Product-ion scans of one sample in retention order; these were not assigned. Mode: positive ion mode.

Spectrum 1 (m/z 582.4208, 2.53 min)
184.0740|122
300.2909|602
506.3607|65
524.3718|999
582.4232|75

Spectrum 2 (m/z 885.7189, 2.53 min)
321.2112|514
339.2223|102
603.4656|999
885.7239|171

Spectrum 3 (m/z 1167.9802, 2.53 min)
321.2097|167
339.2179|43
603.4678|999
885.7218|331
1001.5786|47
1167.9647|55

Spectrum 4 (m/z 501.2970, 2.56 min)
290.9351|82
321.2103|999
339.2208|161
341.3052|54
346.9597|46
381.2312|376
441.2530|90
459.2185|233
477.2295|82
501.2992|649

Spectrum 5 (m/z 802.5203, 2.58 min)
459.2162|418
477.2288|116
520.2714|830
538.2816|38
741.4743|378
802.5249|999

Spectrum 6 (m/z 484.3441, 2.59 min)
312.3160|103
341.3071|241
342.3080|198
343.3107|999
423.2784|71
466.3196|421

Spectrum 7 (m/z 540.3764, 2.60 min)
59.0630|118
89.0617|71
133.0862|89
177.1112|76
327.2032|288
341.3081|108
464.3116|78
482.3239|374
523.4171|327
540.3758|999

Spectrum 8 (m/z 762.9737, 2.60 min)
184.0737|212
341.3127|67
371.2287|89
372.2311|59
506.3536|131
524.3661|999
613.2286|76
702.4391|85
702.4927|54
762.9776|357

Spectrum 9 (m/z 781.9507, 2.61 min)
341.2988|235
421.2718|80
482.3283|390
598.4805|72
599.4078|48
640.4673|50
720.9031|504
720.9232|114
751.4359|326
781.9572|999

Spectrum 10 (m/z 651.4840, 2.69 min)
184.0724|363
185.0757|86
295.1936|261
321.2075|999
339.2195|196
343.2591|81
369.2217|89
381.2224|128
457.3237|68
591.4680|674

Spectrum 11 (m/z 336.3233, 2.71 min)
95.0882|122
116.9661|126
161.1377|79
195.0380|422
237.0832|684
239.1476|121
301.2837|188
319.2932|293
319.3154|98
336.3271|999

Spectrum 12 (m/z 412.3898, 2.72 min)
59.0628|743
100.1130|195
217.0180|787
218.0209|802
352.2191|119
353.2680|254
371.2165|47
395.2129|36
395.2688|72
412.3903|999

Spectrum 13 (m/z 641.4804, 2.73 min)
359.2272|999
371.2269|329
371.2423|53
377.2311|71
393.0885|81
447.3491|270
482.3640|80
525.1740|121
582.3936|66
624.3613|91

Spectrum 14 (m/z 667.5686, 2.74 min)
337.2928|999
347.2270|157
359.2270|999
377.2434|41
659.2769|48
667.5656|189

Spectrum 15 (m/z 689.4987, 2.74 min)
347.2250|381
359.2259|999
377.2371|51
381.2199|62
629.4788|358
687.2811|48

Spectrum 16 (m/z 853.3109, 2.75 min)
217.0170|314
659.2850|654
853.3133|999

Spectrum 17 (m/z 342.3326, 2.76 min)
283.2635|999
324.2920|86
324.3315|66

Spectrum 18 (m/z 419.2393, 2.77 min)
117.0698|145
149.0220|65
359.2270|999
377.2348|56
419.2352|127

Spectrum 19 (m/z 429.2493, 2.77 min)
195.0361|110
295.1954|999
309.2118|699
313.2017|219
327.2259|164
347.2270|74
369.2273|345
369.2505|93
370.3064|54
371.0572|239

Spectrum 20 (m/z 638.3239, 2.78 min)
337.0247|96
338.0208|59
393.0875|127
394.0855|83
497.3882|75
525.1791|85
526.1862|297
581.2391|125
581.2626|90
582.2455|999

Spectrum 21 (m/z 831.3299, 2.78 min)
116.9669|66
184.0714|77
195.0373|999
690.4803|47
771.4872|50
777.5128|50
795.5116|47
813.5046|86
813.5329|178
831.3328|828

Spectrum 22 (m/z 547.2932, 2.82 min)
184.0735|47
217.0180|999
238.9997|267
353.2425|244
353.3214|42
408.2865|51
427.0100|119
547.2921|220

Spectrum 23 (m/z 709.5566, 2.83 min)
353.2664|999
379.2830|897
709.5530|159

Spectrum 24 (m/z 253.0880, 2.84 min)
59.0630|333
116.9682|639
134.9791|52
195.0360|999
253.0896|111

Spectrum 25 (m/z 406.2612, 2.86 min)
100.1135|113
223.0686|112
281.0523|55
347.2272|999
348.2252|74
365.1946|42
365.2362|95
406.2641|153

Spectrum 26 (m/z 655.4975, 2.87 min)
347.2246|999
365.2394|58
582.2457|92
638.3064|289
655.4954|597

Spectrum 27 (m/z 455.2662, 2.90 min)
321.2114|747
335.2256|999
339.2211|90
353.2396|136
395.2472|335
455.2679|385

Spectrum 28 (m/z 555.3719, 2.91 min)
122.0713|423
126.0363|34
281.0549|27
355.0631|33
356.0674|55
371.1017|28
372.1050|72
434.3071|420
497.2777|57
555.3730|999

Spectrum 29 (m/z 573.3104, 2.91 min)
195.0396|86
217.0186|999
379.2820|199
573.3123|261

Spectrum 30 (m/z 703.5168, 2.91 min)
184.0732|56
321.2128|143
347.2261|477
365.2383|41
395.2368|29
395.2519|27
407.2554|40
509.3690|29
643.4933|276
703.5161|999

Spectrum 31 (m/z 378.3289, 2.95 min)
100.1134|107
201.0452|149
256.9642|154
257.9678|67
279.0930|999
297.0127|56
319.2646|91
343.3219|43
361.2162|44
361.3148|44

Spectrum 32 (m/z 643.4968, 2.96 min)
335.2257|95
347.2264|999
365.2402|113
561.3820|43
583.2776|87
634.9055|68
643.4988|679

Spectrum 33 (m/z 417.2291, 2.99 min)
195.0325|59
217.0203|28
297.0009|22
335.2223|55
357.2196|54
381.3045|23
399.3260|129
400.2661|53
400.3561|23
417.2267|999

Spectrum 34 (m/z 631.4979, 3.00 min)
335.2246|999
353.2342|161
437.3162|46
490.3428|48
571.3057|149
631.4979|696

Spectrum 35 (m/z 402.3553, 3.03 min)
174.9748|62
247.2489|59
290.0712|77
290.0785|157
296.3334|64
342.2409|306
342.2662|52
384.3445|73
385.3117|138
402.3550|999

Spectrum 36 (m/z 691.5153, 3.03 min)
321.2095|182
335.1263|71
335.2240|225
339.2185|28
353.2342|18
379.2768|34
395.2456|81
497.2946|16
631.4986|137
691.5118|999

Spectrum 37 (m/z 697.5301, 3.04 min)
341.2430|999
379.2788|142
401.2057|43
697.5350|652

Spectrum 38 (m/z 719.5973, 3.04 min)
217.0206|43
357.3052|85
358.3032|73
363.3079|999
374.3270|41
375.3285|91
385.2447|87
411.0415|79
719.6075|183

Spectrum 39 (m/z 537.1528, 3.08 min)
239.0075|245
355.0720|138
357.2682|231
373.2401|318
379.2918|297
403.2101|196
403.2292|245
417.0901|150
417.2294|511
477.2441|999

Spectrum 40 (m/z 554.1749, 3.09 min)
207.0328|139
223.0646|262
266.9997|206
281.0506|225
297.0827|55
355.0705|778
371.1014|999
519.1357|47
537.1447|80
554.1754|176

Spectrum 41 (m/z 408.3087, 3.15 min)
81.0200|110
149.0226|136
178.1196|81
206.1522|101
221.1749|623
250.1782|999
266.1726|347
362.3033|194
406.2919|202
408.3079|799

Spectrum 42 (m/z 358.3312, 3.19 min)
60.0466|59
102.0924|28
252.2688|33
264.2657|25
270.2734|21
282.2807|180
296.3318|26
300.2898|277
341.0929|171
358.3329|999

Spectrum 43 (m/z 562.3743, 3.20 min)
122.0715|72
149.0833|148
154.0445|61
217.0176|430
218.0207|127
368.2836|35
517.3599|84
545.3452|43
545.3676|61
562.3743|999

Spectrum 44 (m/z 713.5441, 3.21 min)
367.2804|635
368.2854|999
369.2880|672
379.2584|542
713.5456|388

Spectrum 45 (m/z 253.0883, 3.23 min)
59.0629|436
116.9684|693
134.9788|53
195.0363|999
253.0901|93

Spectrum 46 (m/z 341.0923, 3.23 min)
59.0629|149
144.0528|100
165.0779|143
171.0644|182
217.0154|184
229.0391|126
247.0483|131
323.2200|999
323.2348|614
323.2465|100

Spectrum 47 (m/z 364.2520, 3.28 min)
253.2513|118
254.2570|161
255.2601|208
273.2741|109
323.2299|335
327.2768|74
328.2932|74
329.2961|999
341.2331|75
347.3051|579

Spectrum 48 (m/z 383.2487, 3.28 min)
323.2267|999
341.2357|172
383.2503|184

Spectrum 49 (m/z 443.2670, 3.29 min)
309.2098|200
323.2255|999
324.2323|44
327.2219|40
341.2358|181
383.2485|204
443.2640|236

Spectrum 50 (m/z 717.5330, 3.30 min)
184.0698|73
238.9939|110
373.2403|827
397.2238|49
433.0226|41
433.2875|51
511.3800|65
657.5130|110
717.5294|999

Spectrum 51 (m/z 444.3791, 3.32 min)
59.0626|999
100.1117|133
309.2068|44
310.2167|105
323.2236|141
324.2303|405
341.2437|60
342.2405|92
384.2526|112
444.3805|944

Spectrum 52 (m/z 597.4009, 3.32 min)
219.1730|999
403.1993|70
537.2280|145
580.3535|62
597.4025|575

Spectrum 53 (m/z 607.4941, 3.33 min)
195.0337|79
217.0207|117
323.2262|872
341.2343|258
413.2578|116
413.3182|69
487.2271|50
547.2465|253
598.3339|111
607.4885|999

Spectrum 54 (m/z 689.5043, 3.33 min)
184.0764|110
367.2880|47
379.2666|135
405.2302|82
405.2765|224
423.2367|50
629.4775|999
648.5004|83
671.4870|42

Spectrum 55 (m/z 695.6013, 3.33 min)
217.0188|269
349.2407|255
350.2454|400
351.2356|170
351.3073|999
369.2662|209
411.0464|528
580.5351|348
635.5116|168
695.5988|418

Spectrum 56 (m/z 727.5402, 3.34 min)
309.2102|142
323.2244|134
327.2186|74
367.2828|60
383.2481|62
383.2784|50
443.2702|254
533.3332|50
607.4990|229
667.5206|999

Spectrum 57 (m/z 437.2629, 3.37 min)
59.0622|406
195.0397|42
256.9621|96
274.9726|50
355.2581|999
419.3727|53
420.3451|62
437.2645|966

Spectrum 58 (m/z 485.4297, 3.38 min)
83.0872|50
100.1126|727
324.2350|75
364.2110|120
365.2221|210
367.2843|34
384.2614|42
425.2589|37
425.2938|30
485.4298|999

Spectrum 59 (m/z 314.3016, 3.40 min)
91.0549|85
150.0260|74
261.2300|63
279.2245|87
279.2807|65
296.2961|999
296.3281|256
297.2435|127
297.2786|105
314.3046|895

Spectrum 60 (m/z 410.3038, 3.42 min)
149.0230|262
349.2399|132
350.2424|999
368.2585|110
369.2076|42
393.2234|77

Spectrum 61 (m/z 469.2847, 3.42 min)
349.2414|999
367.2511|141
409.2630|160

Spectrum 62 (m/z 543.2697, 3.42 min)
146.8758|33
148.8890|36
217.0225|29
232.9851|188
250.9943|32
349.2408|117
413.3077|39
483.1768|29
525.3749|28
543.2684|999

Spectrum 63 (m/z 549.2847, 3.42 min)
217.0159|293
238.9999|909
349.2434|291
355.2580|535
355.3820|80
367.2520|82
447.2257|77
489.2546|173
489.2702|266
549.2914|999

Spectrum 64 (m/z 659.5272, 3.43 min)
349.2413|999
367.2523|149
659.5264|661

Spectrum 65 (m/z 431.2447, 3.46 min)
116.9684|121
195.0366|350
237.0831|508
349.2437|71
371.2322|177
431.2446|999

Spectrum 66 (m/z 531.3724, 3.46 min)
122.0716|266
126.0369|21
349.2475|49
351.2454|22
401.3096|37
410.3094|266
410.3336|24
471.1884|22
513.4492|24
531.3724|999

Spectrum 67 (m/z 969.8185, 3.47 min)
349.2423|414
367.2547|57
659.5245|999
969.8052|151

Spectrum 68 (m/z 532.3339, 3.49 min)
122.0717|250
123.0745|123
339.2887|185
369.3336|75
410.3044|82
411.3123|315
437.3274|348
471.2835|215
489.2931|999
497.4061|80

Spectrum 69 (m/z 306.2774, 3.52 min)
69.0356|16
81.0715|33
107.0737|20
112.0999|18
113.0606|160
115.0677|21
145.1227|24
171.1373|38
289.1299|58
306.2780|999

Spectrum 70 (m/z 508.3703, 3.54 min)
116.9657|91
195.0346|484
267.0393|57
314.3413|999
388.2681|123
435.2279|73
448.2046|63
490.3289|44
491.2995|99
508.3713|507

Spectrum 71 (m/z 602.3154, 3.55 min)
195.0372|999
399.2559|308
408.2839|222
542.2004|513
542.2228|154
542.2836|717
543.2701|835
543.2981|154
544.2645|308
544.2831|359

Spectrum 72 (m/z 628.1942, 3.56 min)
223.0614|244
266.9986|163
281.0488|189
297.0805|82
341.0134|230
355.0708|999
371.1028|989
429.0949|229
445.1200|293
628.1910|555

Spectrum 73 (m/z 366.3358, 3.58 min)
57.0715|12
88.0766|15
100.1147|39
116.9660|11
149.0227|32
279.0934|179
348.3295|107
349.2929|166
349.3193|10
366.3322|999

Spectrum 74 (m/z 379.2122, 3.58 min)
101.0620|192
149.0255|999
195.0376|339
214.9528|509
217.0178|731
258.9547|223
279.1058|174
280.1006|631
321.2195|249
379.2098|473

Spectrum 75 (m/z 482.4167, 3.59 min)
85.0300|20
89.0597|34
133.0853|49
177.1125|25
195.0385|46
283.1746|156
364.2122|20
447.3755|18
465.3766|50
482.4185|999

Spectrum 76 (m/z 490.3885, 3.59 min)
83.0891|113
100.1118|999
195.0334|161
195.0532|74
260.1240|115
294.9992|92
296.3230|61
405.2690|286
431.2455|148
455.3604|76

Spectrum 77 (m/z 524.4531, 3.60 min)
100.1154|135
184.0763|511
186.0753|153
283.1720|126
381.2980|88
506.3358|168
506.3595|101
507.3903|152
507.4260|669
524.4495|999

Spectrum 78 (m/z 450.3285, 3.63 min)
116.9684|151
195.0359|999
256.2993|387
349.2437|63
450.3288|197

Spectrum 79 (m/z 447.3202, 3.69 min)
59.0627|316
116.9676|143
195.0360|999
253.0890|561
371.0557|163
387.2563|101
389.0649|107
447.3214|275

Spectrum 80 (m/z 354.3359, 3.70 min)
59.0509|28
100.1121|42
103.0769|87
175.1343|47
195.0328|27
232.9832|25
336.3206|27
336.3628|430
337.3028|59
354.3379|999

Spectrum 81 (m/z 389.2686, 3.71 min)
116.9686|328
149.0231|72
195.0365|999
371.0548|214

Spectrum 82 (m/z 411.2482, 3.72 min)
217.0184|999
411.2533|152

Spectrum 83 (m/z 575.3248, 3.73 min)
217.0177|999
239.0018|64
381.2750|82
381.2935|105
575.3186|378

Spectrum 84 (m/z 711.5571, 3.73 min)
59.0599|45
100.1147|47
353.2644|63
375.2589|999
393.2654|93
517.3206|92
517.3490|92
591.2604|207
694.4387|71
711.5535|496

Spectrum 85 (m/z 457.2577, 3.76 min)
232.9851|111
289.0988|147
314.9816|94
323.2262|999
337.2384|354
341.2302|85
345.1618|256
396.9913|90
397.2603|227
401.2231|669

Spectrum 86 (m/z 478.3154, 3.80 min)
83.0894|58
88.0773|287
100.1124|448
116.9671|189
195.0346|999
237.0852|43
347.3178|53
379.3160|88
437.3372|51
441.9810|71

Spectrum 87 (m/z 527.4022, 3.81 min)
133.0884|377
195.0324|139
217.0178|196
327.2047|506
328.2101|221
510.3935|275
510.4448|263
518.8906|360
518.9130|265
527.3965|999

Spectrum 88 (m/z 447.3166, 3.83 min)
59.0619|208
116.9667|148
195.0366|999
253.0875|498
253.1088|52
371.0422|128
371.0560|96
389.0635|109
402.3541|229

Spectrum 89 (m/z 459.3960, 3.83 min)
59.0620|999
100.1133|162
178.1657|61
195.0375|80
399.2565|80
403.2223|160
424.3629|489
442.2697|96
442.3923|48
459.3964|876

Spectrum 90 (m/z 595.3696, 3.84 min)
116.9675|100
195.0359|999
401.1942|337
595.3713|166

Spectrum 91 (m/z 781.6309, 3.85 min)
381.2973|999
640.4456|54
640.5084|45
721.5563|135
763.5192|78
781.6284|139

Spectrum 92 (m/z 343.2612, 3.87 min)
93.0734|175
105.0315|373
163.0746|697
195.0349|445
238.9990|904
240.2309|634
282.2747|229
302.1417|237
315.3438|242
343.2602|999

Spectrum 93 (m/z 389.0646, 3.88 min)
116.9684|304
134.9781|46
195.0360|999
371.0529|182
389.0638|62

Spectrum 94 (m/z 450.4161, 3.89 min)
59.0631|143
116.9682|163
151.0966|95
195.0365|999
256.3001|323
329.3124|86
341.0572|81
347.3172|454
433.3957|156
450.4173|245

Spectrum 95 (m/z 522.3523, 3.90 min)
116.9692|41
184.0742|265
195.0374|325
310.3099|706
328.3211|999
522.3528|772

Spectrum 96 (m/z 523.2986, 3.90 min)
117.0698|999
184.0725|258
195.0368|467
310.3146|336
311.3128|802
325.1972|440
329.3246|829
329.3505|213
403.2107|245
407.3084|177

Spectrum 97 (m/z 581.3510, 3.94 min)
59.0623|983
184.0801|148
195.0350|369
371.0648|150
387.1771|122
494.3613|138
499.1757|104
521.2483|999
521.3845|142
539.2562|613

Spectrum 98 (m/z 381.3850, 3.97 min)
116.9668|114
195.0343|394
238.9947|253
260.9594|347
321.2090|999
339.2181|156
363.2671|110
363.3128|183
364.3285|220
381.3817|963

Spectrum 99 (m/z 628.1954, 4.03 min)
223.0632|252
266.9985|198
281.0508|215
297.0811|98
341.0171|188
355.0699|952
371.1011|999
429.0868|161
445.1205|289
628.1917|570

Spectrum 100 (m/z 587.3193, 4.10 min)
116.9673|118
195.0352|999
196.0380|369
197.0407|136
587.3178|176

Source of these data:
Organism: Homo sapiens
Material: cultured liver cells
Method: positive mode QTOF
Strain: HepG2
Project: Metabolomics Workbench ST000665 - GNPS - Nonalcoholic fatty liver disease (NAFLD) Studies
